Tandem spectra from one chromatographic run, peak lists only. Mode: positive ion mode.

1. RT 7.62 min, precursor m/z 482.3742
[123.0431, 2],[137.1028, 3],[137.1397, 3],[149.0922, 4],[165.0907, 77],[166.0951, 17],[167.1091, 2],[175.1162, 3],[177.0864, 3],[186.0636, 4],[189.1661, 4],[203.1044, 3],[205.1196, 8],[321.2253, 4],[321.2760, 100],[322.2785, 13],[333.2053, 2],[335.2274, 5],[337.2471, 5],[339.2242, 3],[424.2707, 3],[479.3356, 3]

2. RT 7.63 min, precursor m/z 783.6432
[184.0738, 6],[321.2394, 4],[321.2775, 5],[484.3531, 38],[485.3599, 100],[486.3637, 30],[487.3661, 6]

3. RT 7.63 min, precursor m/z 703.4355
[121.0988, 29],[123.0578, 31],[165.0867, 35],[191.1080, 33],[283.1129, 30],[355.2209, 35],[401.3216, 42],[402.3118, 33],[404.2107, 32],[405.2882, 38],[453.2087, 67],[454.2072, 36],[469.2872, 34],[491.2588, 100],[492.2595, 63],[506.3516, 35],[644.0005, 33],[701.4859, 30]

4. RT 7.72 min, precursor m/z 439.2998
[96.0900, 5],[109.1006, 11],[123.1166, 5],[137.0950, 8],[145.0988, 6],[147.1216, 5],[149.0965, 9],[161.1353, 6],[165.0913, 100],[166.0969, 6],[175.1457, 8],[177.1649, 5],[187.0703, 6],[189.1607, 5],[203.1767, 7],[229.1955, 6],[266.2032, 4],[275.1995, 37],[276.1989, 15],[311.2418, 4],[313.2748, 5],[437.1928, 9]

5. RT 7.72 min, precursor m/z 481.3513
[91.0560, 2],[119.0860, 3],[135.1150, 3],[138.0965, 3],[165.0917, 100],[166.0933, 12],[187.0693, 3],[191.1079, 4],[195.1192, 2],[203.1071, 3],[205.1201, 5],[273.1823, 2],[275.2758, 3],[317.2481, 16],[318.2493, 3],[321.2758, 37],[359.3021, 2],[425.3448, 2],[479.3344, 2]

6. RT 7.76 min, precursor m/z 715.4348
[85.0296, 4],[93.0673, 8],[127.0368, 4],[136.1165, 4],[147.1127, 5],[184.9559, 4],[203.0513, 5],[243.0887, 8],[247.1289, 14],[299.1184, 5],[299.1869, 4],[307.2299, 4],[308.2303, 4],[355.2155, 5],[366.1942, 4],[377.2063, 5],[465.2144, 49],[466.2182, 11],[469.2815, 5],[491.2612, 100],[492.2629, 23],[493.2670, 5]

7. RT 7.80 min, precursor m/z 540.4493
[81.0694, 3],[102.0917, 13],[123.1165, 21],[184.0756, 5],[192.9134, 2],[222.0553, 3],[225.0406, 2],[268.2961, 3],[283.2623, 57],[284.1969, 2],[284.2659, 11],[285.2843, 2],[300.2954, 4],[303.2227, 2],[340.3224, 100],[341.2617, 3],[341.3237, 20],[342.3253, 3],[366.3076, 2],[366.3378, 8],[413.3800, 2],[524.3858, 2]

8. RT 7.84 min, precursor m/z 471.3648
[137.1313, 11],[149.0939, 14],[151.0749, 9],[173.0608, 7],[175.1403, 7],[176.0854, 9],[182.8728, 7],[189.9566, 7],[213.0897, 26],[237.1101, 8],[321.2753, 100],[407.1048, 7],[417.2228, 7],[456.3202, 7],[469.3210, 10]

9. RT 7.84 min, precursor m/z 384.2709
[103.0530, 4],[123.0445, 4],[131.0471, 16],[133.0627, 2],[135.0437, 100],[136.0474, 7],[145.0645, 5],[149.0603, 2],[161.0599, 11],[171.0822, 3],[173.0567, 2],[175.0748, 5],[187.0728, 5],[215.1053, 2],[283.1690, 5],[295.1943, 2]

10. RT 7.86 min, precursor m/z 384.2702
[103.0534, 6],[107.0485, 4],[123.0424, 2],[129.0695, 2],[131.0483, 20],[132.0513, 2],[135.0438, 100],[136.0475, 8],[145.0641, 3],[149.0593, 5],[157.0642, 2],[161.0594, 16],[171.0790, 2],[173.0607, 4],[175.0759, 6],[185.0612, 3],[187.0735, 6],[189.0900, 2],[201.0901, 2],[283.1698, 3]

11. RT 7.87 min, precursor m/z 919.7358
[470.3365, 19],[471.3447, 100],[472.3493, 27],[473.3510, 5],[917.6827, 2]

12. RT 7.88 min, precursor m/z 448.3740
[135.0800, 3],[151.0754, 12],[152.0833, 11],[164.0826, 26],[165.0845, 3],[189.0908, 18],[190.0983, 3],[191.1069, 100],[192.1095, 14],[203.1081, 2],[217.1203, 2],[430.3381, 3]

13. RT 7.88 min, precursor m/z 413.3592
[123.0775, 5],[149.0969, 4],[151.0761, 100],[152.0767, 10],[159.0838, 3],[163.0723, 4],[175.0755, 5],[175.1138, 3],[177.0924, 33],[178.0953, 8],[188.0840, 5],[189.0884, 8],[190.0979, 5],[191.1066, 45],[192.1133, 6],[202.1042, 4],[202.1638, 4],[203.1067, 16],[204.1091, 4],[205.1232, 16],[206.1190, 4],[217.1237, 15]

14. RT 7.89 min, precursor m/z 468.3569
[123.1192, 8],[151.0759, 100],[152.0779, 10],[165.0946, 6],[177.1638, 11],[189.0913, 7],[191.1038, 27],[203.1097, 6],[205.1230, 11],[213.0889, 14],[217.1177, 12],[219.1355, 7],[221.1202, 14],[231.1354, 7],[243.0490, 6],[259.0491, 7],[321.2743, 36],[371.0823, 8],[376.1233, 6],[389.0910, 13],[431.3483, 11],[459.3244, 7]

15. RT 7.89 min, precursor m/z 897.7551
[125.0940, 3],[151.0743, 26],[155.0759, 4],[165.0862, 5],[177.0913, 4],[191.1106, 13],[192.1093, 4],[205.1203, 6],[221.1130, 10],[293.2863, 4],[294.2908, 4],[357.0745, 4],[413.3412, 17],[414.3514, 5],[431.3560, 100],[432.3598, 25],[433.3573, 8],[437.2035, 4],[445.3609, 4],[471.3463, 4],[472.3456, 4],[481.3670, 3]

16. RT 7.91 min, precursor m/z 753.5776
[95.0873, 5],[151.0757, 4],[165.0938, 12],[179.0518, 4],[328.1491, 4],[330.1725, 4],[425.3502, 5],[471.3412, 19],[472.3361, 4],[532.4038, 4],[592.4347, 100],[593.4409, 47],[594.4444, 10],[608.4117, 5],[608.4447, 4],[610.4484, 20],[611.4509, 4],[626.4453, 4],[627.4578, 4],[717.5042, 6],[733.5197, 7],[751.5214, 8]

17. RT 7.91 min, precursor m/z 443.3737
[93.0733, 3],[95.0850, 3],[107.0814, 3],[109.1060, 3],[123.1183, 3],[133.0986, 3],[135.1142, 3],[137.0981, 4],[147.1164, 7],[149.0959, 12],[149.1319, 3],[159.1144, 4],[163.1488, 6],[165.0906, 100],[166.0924, 17],[175.1506, 3],[177.1632, 4],[179.0685, 5],[201.1692, 4],[203.1782, 6],[223.1673, 3],[380.3338, 3]

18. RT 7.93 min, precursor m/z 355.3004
[79.0434, 24],[93.0706, 92],[95.0853, 100],[96.0919, 24],[105.0695, 35],[107.0843, 40],[109.1008, 82],[119.0861, 70],[121.0947, 28],[123.1207, 34],[133.1006, 62],[135.1151, 36],[137.1305, 32],[145.1015, 26],[147.1161, 43],[149.1342, 25],[161.1318, 60],[173.1023, 24],[245.2258, 58],[263.2373, 90],[283.3181, 30],[353.3525, 35]

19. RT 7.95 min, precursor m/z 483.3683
[133.1054, 6],[159.0996, 6],[165.0925, 15],[166.0960, 6],[170.9829, 6],[319.2615, 100],[320.1884, 7],[320.2658, 32],[321.2751, 16],[331.2612, 6],[481.3311, 20],[481.3670, 17]

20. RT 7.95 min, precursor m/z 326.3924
[165.8963, 6],[184.2022, 9],[186.2214, 100],[187.2243, 6],[233.9014, 6],[256.8923, 9]

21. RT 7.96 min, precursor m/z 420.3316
[119.0488, 13],[123.0436, 21],[136.0758, 100],[137.0780, 9],[142.9822, 6],[143.1070, 7],[145.1029, 5],[147.0430, 12],[165.0524, 47],[166.0576, 7],[173.1302, 7],[182.0807, 21],[182.1803, 6],[183.0847, 7],[187.0733, 6],[256.2233, 5],[282.2347, 6],[331.2186, 5]

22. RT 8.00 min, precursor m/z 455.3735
[119.0844, 14],[121.1019, 16],[133.0999, 14],[135.1177, 19],[145.1033, 18],[147.1147, 12],[159.1171, 12],[161.1325, 12],[165.0862, 11],[173.1075, 100],[173.1377, 16],[174.1116, 21],[175.1478, 15],[177.1660, 13],[187.1474, 45],[189.1638, 21],[191.1788, 24],[201.1660, 34],[203.1812, 34],[215.1790, 17],[217.1997, 12],[247.1747, 19]

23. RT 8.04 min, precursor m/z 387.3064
[111.0417, 5],[119.0853, 3],[135.0796, 3],[139.0742, 4],[149.0964, 6],[151.0758, 33],[152.0793, 5],[163.1117, 14],[165.0927, 5],[173.0975, 4],[175.1138, 17],[176.0815, 11],[176.1151, 3],[177.0901, 23],[177.1301, 4],[178.0972, 4],[189.1286, 13],[191.1068, 100],[192.1115, 12],[205.1235, 30],[217.0321, 3],[219.1415, 5]

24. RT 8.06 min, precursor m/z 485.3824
[105.0698, 5],[133.1015, 7],[157.1074, 8],[165.0898, 10],[186.0641, 6],[201.1686, 5],[228.2261, 6],[311.1903, 31],[321.2761, 100],[322.2780, 27],[323.1838, 7],[329.2003, 37],[330.2062, 9],[355.1353, 7],[449.2607, 13],[456.1438, 6],[461.2564, 10],[462.2532, 6],[482.3759, 7],[483.1786, 5],[483.3442, 9],[483.3778, 7]

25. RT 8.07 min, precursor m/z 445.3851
[119.0808, 5],[125.0916, 3],[137.0959, 7],[141.1258, 3],[149.0966, 23],[150.0997, 5],[151.0740, 7],[159.1175, 3],[163.1550, 2],[165.0915, 100],[166.0976, 6],[173.1294, 3],[177.0924, 4],[177.1595, 3],[189.1374, 3],[189.1610, 4],[191.1091, 6],[205.1185, 3],[206.1289, 3],[311.1931, 3],[329.2026, 12],[330.2062, 4]

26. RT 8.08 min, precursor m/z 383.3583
[86.0971, 18],[91.0544, 16],[105.0705, 18],[135.1096, 26],[149.1430, 23],[160.0983, 61],[173.1070, 100],[174.1147, 45],[174.8813, 17],[186.1334, 20],[187.1251, 39],[215.1587, 16],[256.1842, 19],[283.2165, 20]

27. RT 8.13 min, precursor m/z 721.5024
[81.0673, 61],[95.0846, 52],[135.1184, 55],[162.0208, 54],[180.1025, 66],[338.2032, 56],[365.1301, 100],[367.1741, 61],[369.2495, 63],[445.2722, 86],[622.0291, 54],[719.4658, 77]

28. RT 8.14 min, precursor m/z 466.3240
[95.0862, 6],[126.0215, 10],[133.0988, 5],[135.1157, 6],[149.0980, 12],[149.1322, 4],[151.0734, 12],[159.0791, 4],[161.1329, 4],[163.1480, 4],[165.0904, 100],[166.0939, 11],[167.0962, 7],[189.1603, 4],[191.1090, 4],[197.1240, 5],[199.1510, 5],[205.1242, 5],[208.0634, 8],[245.1846, 4],[323.2700, 10],[341.2852, 9]

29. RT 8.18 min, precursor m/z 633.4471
[107.0898, 20],[125.0606, 15],[139.1111, 16],[151.0695, 15],[163.1118, 17],[196.1160, 15],[235.1243, 20],[293.1759, 17],[321.2408, 20],[341.1800, 16],[502.0136, 17],[575.4147, 100],[576.4174, 16],[631.4265, 19]

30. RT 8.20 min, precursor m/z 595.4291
[317.1800, 100],[318.1811, 17],[335.1256, 2],[335.1901, 99],[336.1438, 3],[336.1926, 18],[358.2026, 4],[595.4370, 2]

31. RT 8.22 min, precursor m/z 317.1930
[93.0629, 24],[110.9779, 62],[120.0973, 23],[123.0448, 38],[129.9901, 27],[146.9965, 47],[149.0616, 24],[161.0130, 28],[165.0114, 77],[189.0425, 48],[199.0618, 27],[203.0581, 27],[243.0941, 29],[245.1048, 100],[257.1089, 25],[271.1223, 24],[279.1224, 23],[297.1406, 59]

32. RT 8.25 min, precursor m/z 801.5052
[122.1027, 17],[133.1029, 23],[209.1227, 17],[288.1473, 16],[327.2385, 18],[333.1955, 21],[335.1841, 22],[343.2273, 20],[413.2986, 22],[414.3025, 16],[430.3189, 18],[471.3543, 29],[472.3503, 18],[485.3582, 24],[491.2666, 100],[492.2644, 23],[520.2639, 19],[523.2503, 22],[551.2729, 38],[552.3282, 16],[718.4827, 28],[719.4720, 17]

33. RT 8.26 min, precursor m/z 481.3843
[147.1148, 35],[149.0954, 43],[165.0827, 44],[175.1121, 30],[225.0958, 35],[240.1793, 23],[303.1815, 32],[315.2314, 24],[319.2607, 100],[321.2807, 89],[397.3068, 92],[451.3577, 90],[452.3461, 33],[463.3614, 22],[465.2906, 23],[479.3262, 59]

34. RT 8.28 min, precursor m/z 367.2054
[116.9735, 30],[118.9651, 14],[130.9991, 15],[140.9840, 12],[142.9951, 11],[145.0161, 15],[148.9612, 49],[153.0219, 11],[157.0154, 21],[158.9928, 16],[170.9975, 17],[173.0107, 26],[174.9905, 100],[176.9882, 18],[177.0048, 26],[181.0528, 13],[183.0309, 11],[185.0100, 15],[189.0055, 61],[191.0021, 28],[201.0258, 12],[203.0241, 18]

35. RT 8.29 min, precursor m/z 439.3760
[95.0861, 22],[107.0865, 15],[109.1010, 27],[119.0854, 22],[121.1002, 24],[133.0976, 23],[135.1169, 26],[147.1118, 15],[149.1331, 17],[161.1292, 25],[163.1502, 15],[165.0909, 20],[175.1489, 15],[189.1644, 71],[191.1797, 47],[201.1636, 52],[203.1797, 100],[204.1837, 20],[205.1962, 15],[217.1969, 14],[249.1864, 20],[437.1980, 21]

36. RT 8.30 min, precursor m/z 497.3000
[121.0999, 3],[123.1199, 3],[161.1333, 3],[163.1117, 3],[171.0708, 3],[175.1525, 3],[187.1388, 3],[229.2140, 6],[267.1670, 20],[268.1709, 6],[273.1810, 5],[285.1743, 37],[287.1742, 3],[303.1849, 100],[304.1865, 15],[306.1783, 3],[307.1711, 6],[321.1950, 9],[441.2152, 16],[442.2024, 3],[495.3370, 8]

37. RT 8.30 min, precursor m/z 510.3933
[109.0996, 26],[119.0826, 19],[121.0995, 23],[135.1165, 33],[142.0266, 74],[147.1170, 69],[149.1308, 30],[161.1315, 49],[162.1368, 18],[175.1474, 40],[191.1822, 13],[193.1990, 13],[201.1628, 18],[215.1836, 28],[243.2102, 24],[256.2653, 17],[259.2422, 16],[273.2610, 15],[283.2606, 17],[287.2787, 23],[369.3506, 100],[370.3552, 26]

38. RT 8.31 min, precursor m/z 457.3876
[107.0857, 6],[109.1001, 6],[119.0857, 8],[121.0990, 13],[133.1008, 11],[135.1150, 13],[147.1174, 14],[159.1185, 6],[161.1323, 7],[163.1480, 12],[175.1459, 8],[177.1624, 8],[189.1643, 40],[191.1793, 64],[192.1848, 12],[201.1623, 6],[203.1801, 100],[204.1829, 15],[205.1888, 7],[217.1943, 10],[231.2105, 6],[249.1864, 14]

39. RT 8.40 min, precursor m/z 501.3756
[106.0513, 13],[177.0556, 15],[203.1077, 18],[278.1989, 13],[342.3322, 10],[498.3651, 16],[499.3772, 100]

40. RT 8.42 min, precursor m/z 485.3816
[165.0871, 58],[186.0625, 42],[187.0771, 55],[203.1097, 67],[224.0661, 40],[225.0543, 93],[226.0755, 33],[228.0468, 40],[277.0680, 37],[299.0640, 39],[300.0531, 69],[301.0658, 68],[301.1214, 33],[302.0564, 49],[319.2637, 35],[321.2786, 100],[322.2682, 34],[482.3659, 60],[483.3487, 100]

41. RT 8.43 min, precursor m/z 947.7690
[321.2770, 2],[484.3521, 28],[485.3603, 100],[486.3637, 29],[487.3689, 5]

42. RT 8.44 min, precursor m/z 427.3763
[109.0998, 3],[137.0954, 8],[149.0986, 12],[151.0741, 5],[157.1054, 3],[165.0903, 79],[166.0956, 11],[174.1006, 3],[175.1109, 4],[177.0886, 9],[179.1070, 4],[189.0911, 40],[189.1290, 6],[190.0949, 4],[191.1066, 16],[203.1068, 100],[204.1085, 12],[205.1175, 6],[216.1141, 3],[217.1215, 9],[231.1366, 10],[245.1616, 4]

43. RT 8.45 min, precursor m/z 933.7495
[470.3348, 19],[471.3443, 25],[472.3472, 5],[483.3474, 2],[484.3566, 8],[485.3599, 100],[486.3651, 35],[487.3625, 3]

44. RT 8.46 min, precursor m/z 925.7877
[165.0907, 100],[166.0769, 5],[166.0989, 9],[337.2682, 6],[351.1601, 5],[427.2993, 5],[427.3581, 32],[428.3537, 15],[445.3693, 12],[447.3557, 6],[485.3609, 19],[922.0059, 7],[923.0107, 7]

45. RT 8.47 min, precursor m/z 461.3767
[95.0868, 8],[97.1016, 7],[123.0820, 9],[133.1012, 9],[149.0962, 23],[151.0780, 7],[157.0990, 10],[165.0899, 100],[166.0992, 16],[179.0690, 30],[189.1261, 10],[190.1302, 8],[191.0697, 9],[203.1075, 59],[204.1099, 9],[205.1183, 8],[223.0548, 11],[225.0405, 18],[229.1256, 10],[299.0653, 15],[426.3409, 10],[459.4020, 7]

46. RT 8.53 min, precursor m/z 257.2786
[88.0708, 22],[93.0656, 13],[97.0594, 14],[102.0910, 100],[103.0943, 20],[109.0975, 15],[116.1061, 43],[130.1217, 23],[152.0432, 12],[158.1474, 14],[170.9728, 13],[172.1694, 23],[187.0882, 12],[210.8882, 16],[228.9005, 13]

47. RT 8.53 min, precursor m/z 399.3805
[115.9620, 19],[117.9588, 16],[131.0877, 8],[133.1019, 19],[133.9683, 13],[135.0798, 96],[136.0830, 13],[137.1330, 13],[148.9622, 11],[149.9873, 8],[150.9569, 10],[161.0963, 24],[163.1494, 8],[171.1135, 8],[175.1129, 100],[176.1140, 16],[177.0904, 11],[189.1283, 29],[274.9294, 8],[325.2513, 17],[329.9547, 11],[381.3098, 14]

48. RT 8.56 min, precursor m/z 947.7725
[321.2736, 4],[483.3450, 5],[484.3542, 36],[485.3629, 100],[486.3643, 31],[487.3661, 6]

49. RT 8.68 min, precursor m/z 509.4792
[81.0707, 14],[95.0862, 29],[97.1005, 23],[107.0848, 25],[109.0999, 29],[121.1017, 36],[123.1169, 35],[135.1171, 54],[137.1328, 15],[142.0263, 37],[147.1142, 21],[149.1317, 51],[151.1473, 25],[153.1249, 36],[163.1474, 38],[177.1624, 19],[181.1585, 14],[219.2108, 98],[237.2202, 100],[238.2215, 25],[256.2679, 30],[283.2618, 27]

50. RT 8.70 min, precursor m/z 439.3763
[95.0836, 8],[107.0841, 12],[109.1012, 9],[119.0843, 10],[121.1009, 11],[123.1161, 7],[133.1000, 10],[135.1166, 10],[147.1165, 15],[149.1319, 11],[161.1335, 12],[163.1469, 9],[175.1487, 9],[189.1649, 44],[190.1693, 7],[191.1794, 40],[201.1641, 12],[203.1792, 100],[204.1832, 14],[205.1945, 15],[249.1852, 7],[277.2134, 16]

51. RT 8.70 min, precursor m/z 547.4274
[119.0834, 4],[181.0876, 2],[197.0780, 2],[273.1385, 3],[293.1792, 20],[294.1794, 4],[295.1842, 2],[311.1898, 100],[312.1947, 16],[329.2001, 56],[330.1970, 7],[338.1396, 2],[352.2106, 2],[478.2509, 2],[531.2853, 4],[545.3789, 4]

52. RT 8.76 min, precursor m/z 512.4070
[121.1037, 6],[123.1186, 9],[142.0264, 100],[147.1154, 7],[149.1314, 12],[161.1311, 7],[163.0721, 6],[175.1470, 6],[203.1808, 7],[215.1826, 9],[219.2091, 7],[231.2089, 6],[239.2475, 5],[247.2427, 5],[256.2644, 65],[257.0282, 7],[257.2661, 13],[274.2704, 9],[283.2617, 53],[284.2745, 10],[312.2975, 6],[369.3482, 9]

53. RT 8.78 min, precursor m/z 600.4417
[119.0859, 26],[121.1003, 28],[133.1006, 24],[145.1004, 38],[157.1015, 38],[159.1173, 32],[165.0902, 46],[171.1180, 37],[173.1323, 24],[183.1165, 25],[185.1335, 37],[189.1275, 21],[195.1160, 29],[197.1323, 25],[203.1432, 51],[209.1352, 22],[221.1537, 100],[233.1547, 37],[237.1501, 31],[303.1953, 42],[352.2417, 43],[353.2420, 22]

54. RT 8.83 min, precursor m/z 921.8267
[109.0975, 9],[123.1154, 7],[135.1166, 7],[147.1164, 18],[149.1299, 8],[189.1660, 15],[191.1802, 7],[203.1785, 32],[204.1855, 6],[207.1756, 31],[217.1950, 29],[245.2250, 6],[257.2251, 7],[271.2421, 17],[285.2561, 6],[369.3116, 8],[407.3688, 26],[408.3723, 6],[425.3782, 100],[426.3836, 31],[443.3903, 47],[444.3930, 9]

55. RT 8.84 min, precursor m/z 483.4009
[115.0336, 11],[149.1298, 17],[150.1058, 10],[161.1339, 11],[163.1381, 19],[175.1538, 17],[177.0883, 11],[192.0494, 13],[203.1110, 14],[203.1807, 40],[207.1773, 17],[217.1892, 18],[227.0586, 10],[227.1263, 13],[321.2772, 13],[331.2193, 15],[397.3158, 13],[425.3700, 10],[426.3904, 12],[480.3925, 30],[481.3311, 59],[481.3630, 100]

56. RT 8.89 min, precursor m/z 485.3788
[107.0871, 8],[145.1028, 7],[163.1512, 6],[187.0762, 10],[197.0992, 6],[203.0691, 23],[211.9358, 6],[243.2306, 16],[253.1515, 10],[320.2570, 8],[321.2782, 64],[322.2835, 8],[482.3707, 19],[483.3461, 100]

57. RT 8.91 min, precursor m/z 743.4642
[119.0874, 7],[161.1378, 13],[185.0321, 7],[243.0877, 9],[247.1323, 14],[261.2043, 8],[266.1343, 6],[303.1558, 7],[331.2130, 6],[335.2607, 10],[336.2523, 7],[465.2071, 96],[466.2209, 15],[467.2094, 7],[483.3372, 7],[519.2092, 9],[519.2961, 100],[520.2949, 71],[581.3515, 6],[741.4728, 11]

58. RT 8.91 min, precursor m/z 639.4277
[156.1036, 27],[163.0790, 29],[173.1341, 29],[177.0863, 100],[181.1244, 49],[203.1052, 31],[211.0349, 29],[243.1406, 27],[261.1479, 46],[311.1764, 29],[369.1794, 34],[432.2689, 29],[465.2443, 30],[501.3561, 28],[529.3350, 47],[547.3329, 67],[548.3403, 40],[564.3781, 32],[621.3887, 80],[622.3904, 57],[637.4193, 55]

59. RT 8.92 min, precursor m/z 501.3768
[123.0793, 35],[328.9943, 23],[483.3465, 30],[498.3759, 36],[499.3720, 100]

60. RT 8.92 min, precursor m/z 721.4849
[105.0686, 9],[107.0846, 10],[109.0990, 5],[119.0811, 5],[133.1029, 5],[145.0998, 5],[147.1171, 21],[161.1340, 18],[165.0913, 4],[171.1161, 14],[173.1295, 4],[185.1313, 4],[189.1291, 5],[207.1379, 39],[261.2190, 13],[281.1761, 43],[282.1806, 14],[335.2580, 100],[336.2647, 35],[541.3867, 46],[542.3951, 17],[543.4006, 6]

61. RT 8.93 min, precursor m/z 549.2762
[170.0638, 25],[212.0315, 32],[213.1261, 22],[268.0435, 29],[283.1916, 24],[293.1852, 23],[311.1922, 100],[312.1984, 23],[329.2027, 69],[349.9741, 24],[476.2156, 31],[477.2844, 22],[490.2357, 27],[491.2300, 22],[494.0165, 56],[501.3599, 28],[521.2063, 27],[521.2569, 89],[522.2792, 23],[547.2484, 25],[547.3552, 37],[547.4120, 29]

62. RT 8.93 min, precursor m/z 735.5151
[139.1129, 39],[145.0460, 44],[165.0867, 43],[184.0678, 100],[186.9455, 39],[237.1612, 38],[363.0071, 38],[423.2756, 50],[437.2045, 54],[439.1955, 39]

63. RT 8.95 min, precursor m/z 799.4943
[181.0847, 5],[229.1585, 6],[275.1959, 6],[291.1962, 8],[307.2349, 6],[319.1999, 5],[331.1835, 22],[332.1904, 6],[349.2047, 5],[349.2668, 5],[471.3785, 20],[472.3787, 6],[491.2629, 100],[492.2637, 22],[549.2815, 19],[550.2737, 13],[554.3799, 6],[743.4262, 7],[797.4657, 7]

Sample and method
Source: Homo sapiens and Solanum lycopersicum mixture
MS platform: maXis
Extract: 70/30 methanol/water, SPE Oasis HLB
Serum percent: 0
Material: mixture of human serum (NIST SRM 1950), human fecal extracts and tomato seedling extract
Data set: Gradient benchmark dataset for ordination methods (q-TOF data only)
